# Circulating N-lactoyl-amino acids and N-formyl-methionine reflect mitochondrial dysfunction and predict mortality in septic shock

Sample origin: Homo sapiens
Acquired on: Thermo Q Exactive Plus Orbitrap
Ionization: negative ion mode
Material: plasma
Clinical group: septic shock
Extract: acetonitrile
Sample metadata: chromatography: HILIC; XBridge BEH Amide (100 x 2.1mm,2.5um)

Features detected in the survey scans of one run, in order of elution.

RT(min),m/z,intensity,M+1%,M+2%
3.32,112.069,1.8e5,-,-
3.32,227.062,1.6e5,-,-
3.32,112.035,1.5e5,-,-
3.32,438.190,1.3e5,-,-
3.32,182.028,1.3e5,-,-
3.32,300.068,1.1e5,-,-
3.32,342.734,1.1e5,-,-
3.32,386.716,1.0e5,-,-
3.32,245.025,1.0e5,-,-
3.32,271.041,9.9e4,-,-
3.32,347.102,8.5e4,-,-
3.32,222.077,7.3e4,-,-
3.32,182.032,6.7e4,-,-
3.32,288.769,6.4e4,-,-
3.32,204.030,5.9e4,-,-
3.34,248.096,1.1e6,14,7
3.34,402.213,9.7e5,20,-
3.34,239.093,8.7e5,14,-
3.34,193.062,6.4e5,-,-
3.34,217.027,6.4e5,14,41
3.34,210.842,5.5e5,-,-
3.34,501.226,4.8e5,28,33
3.34,266.804,4.6e5,-,-
3.34,257.151,4.3e5,17,-
3.34,167.021,4.3e5,-,-
3.34,261.087,4.2e5,-,-
3.34,149.025,3.7e5,-,-
3.34,163.040,3.6e5,-,-
3.34,162.839,3.4e5,-,-
3.34,110.899,3.4e5,-,-
3.34,254.071,2.9e5,-,-
3.34,193.035,2.6e5,-,-
3.34,291.112,2.6e5,-,-
3.34,284.775,2.4e5,-,-
3.34,463.234,2.2e5,24,-
3.34,293.176,2.1e5,-,-
3.34,162.023,1.9e5,-,-
3.34,439.161,1.8e5,-,-
3.34,136.991,1.7e5,-,-
3.34,240.028,1.7e5,-,-
3.34,148.024,1.7e5,-,-
3.34,253.042,1.6e5,-,-
3.34,272.795,1.5e5,-,-
3.34,249.088,1.5e5,-,-
3.34,173.020,1.5e5,-,-
3.34,171.832,1.4e5,-,-
3.34,371.105,1.4e5,-,-
3.34,238.109,1.3e5,-,-
3.34,329.153,1.3e5,-,-
3.34,130.957,1.3e5,-,-
3.34,216.124,1.2e5,-,-
3.34,389.182,1.2e5,-,-
3.34,186.077,9.8e4,-,-
3.34,361.151,9.7e4,-,-
3.34,275.036,9.6e4,-,-
3.34,301.052,9.5e4,-,-
3.34,387.166,9.0e4,-,-
3.34,220.062,8.9e4,-,-
3.34,398.104,8.7e4,-,-
3.34,176.961,7.9e4,-,-
3.34,170.046,7.1e4,-,-
3.34,295.807,6.3e4,-,-
3.34,451.234,6.0e4,-,-
3.34,256.132,5.4e4,-,-
3.36,176.039,1.2e6,-,-
3.36,190.054,8.1e5,-,-
3.36,164.058,6.7e5,-,-
3.36,135.045,5.8e5,-,-
3.36,94.030,4.5e5,-,-
3.36,186.114,4.0e5,-,-
3.36,379.198,3.5e5,-,-
3.36,267.135,2.6e5,-,-
3.36,188.093,2.5e5,-,-
3.36,200.035,2.5e5,-,-
3.36,158.939,2.4e5,-,-
3.36,174.964,2.2e5,-,-
3.36,243.028,2.1e5,-,-
3.36,258.992,2.1e5,-,-
3.36,495.297,1.8e5,-,-
3.36,171.052,1.7e5,-,-
3.36,281.209,1.7e5,-,-
3.36,138.056,1.6e5,-,-
3.36,282.778,1.6e5,-,-
3.36,324.763,1.4e5,-,-
3.36,386.065,1.4e5,-,-
3.36,445.208,1.4e5,-,-
3.36,207.029,1.3e5,-,-
3.36,148.070,1.3e5,-,-
3.36,231.028,1.2e5,-,-
3.36,222.090,1.2e5,-,-
3.36,175.001,1.2e5,-,-
3.36,173.057,1.2e5,-,-
3.36,263.085,1.1e5,-,-
3.36,205.038,1.1e5,-,-
3.36,211.049,1.0e5,-,-
3.36,344.731,1.0e5,-,-
3.36,149.035,1.0e5,-,-
3.36,385.151,9.7e4,-,-
3.36,308.077,9.0e4,-,-
3.36,189.113,8.8e4,-,-
3.36,202.032,8.7e4,-,-
3.36,166.984,8.6e4,-,-
3.36,242.080,8.5e4,-,-
3.36,277.089,8.1e4,-,-
3.36,134.047,7.7e4,-,-
3.36,343.995,7.5e4,-,-
3.36,293.109,7.2e4,-,-
3.36,206.046,6.8e4,-,-
3.36,273.056,6.8e4,-,-
3.36,443.265,6.7e4,-,-
3.36,427.234,6.5e4,-,-
3.36,279.093,6.0e4,-,-
3.36,178.035,6.0e4,-,-
3.36,290.071,5.8e4,-,-
3.36,402.689,5.4e4,-,-
3.38,346.093,5.4e5,-,-
3.38,167.002,4.7e5,-,-
3.38,220.971,3.5e5,-,-
3.38,145.062,3.3e5,-,-
3.38,138.982,2.5e5,-,-
3.38,155.046,2.3e5,-,-
3.38,348.089,1.8e5,-,-
3.38,134.037,1.2e5,-,-
3.38,173.045,1.1e5,-,-
3.38,276.978,1.0e5,-,-
3.38,184.005,7.0e4,-,-
3.38,121.955,5.4e4,-,-
3.40,282.052,8.9e5,-,-
3.40,185.022,6.4e5,-,-
3.40,208.935,4.5e5,-,-
3.40,70.265,3.9e5,-,-
3.40,70.946,3.8e5,-,-
3.40,310.116,3.6e5,-,-
3.40,283.036,3.2e5,-,-
3.40,284.049,2.4e5,-,-
3.40,367.055,2.3e5,-,-
3.40,187.019,2.1e5,-,-
3.40,325.062,1.6e5,-,-
3.40,70.765,1.1e5,-,-
3.40,174.041,1.0e5,-,-
3.40,198.054,9.8e4,-,-
3.40,90.010,9.6e4,-,-
3.40,162.042,8.6e4,-,-
3.40,166.014,5.7e4,-,-
3.42,114.031,1.1e6,-,-
3.42,305.099,9.3e5,12,-
3.42,276.055,8.3e5,13,-
3.42,141.017,7.6e5,5,-
3.42,210.932,2.1e5,-,-
3.42,222.968,1.4e5,-,-
3.42,254.939,9.7e4,-,-
3.42,387.025,9.3e4,-,-
3.42,327.058,7.5e4,-,-
3.42,70.514,7.1e4,-,-
3.42,125.900,6.2e4,-,-
3.42,403.039,6.1e4,-,-
3.42,159.845,5.6e4,-,-
3.44,124.991,1.1e6,-,-
3.44,97.005,8.9e5,-,-
3.44,509.276,4.4e5,29,-
3.44,385.029,2.6e5,-,-
3.44,330.919,2.4e5,-,-
3.44,158.034,2.4e5,-,-
3.44,197.032,2.1e5,-,-
3.44,288.084,1.8e5,-,-
3.44,312.908,8.5e4,-,-
3.44,269.089,7.2e4,-,-
3.44,161.842,6.5e4,-,-
3.44,384.032,6.4e4,-,-
3.44,352.073,6.1e4,-,-
3.44,209.934,5.7e4,-,-
3.44,253.019,5.7e4,-,-
3.46,193.013,1.4e6,6,36
3.46,137.036,9.2e5,8,-
3.46,240.065,8.9e5,8,32
3.46,293.055,5.2e5,12,33
3.46,350.076,2.3e5,-,-
3.46,329.099,1.7e5,-,-
3.46,140.010,1.4e5,-,-
3.46,99.926,1.2e5,-,-
3.46,269.078,1.2e5,-,-
3.46,309.101,7.3e4,-,-
3.46,329.923,5.9e4,-,-
3.46,836.675,5.7e4,-,-
3.48,332.916,9.3e4,-,-
3.48,314.100,8.1e4,-,-
3.48,125.900,7.5e4,-,-
3.48,365.112,5.9e4,-,-
3.50,257.078,3.8e5,-,-
3.50,172.958,7.4e4,-,-
3.52,151.040,9.8e5,-,-
3.52,252.942,2.9e5,-,-
3.54,619.289,1.0e6,30,-
3.54,107.050,3.7e5,-,-
3.54,599.321,1.9e5,-,-
3.54,258.921,1.7e5,-,-
3.56,597.305,2.5e5,36,-
3.56,188.035,1.6e5,-,-
3.56,152.058,1.4e5,-,-
3.56,280.052,9.8e4,-,-
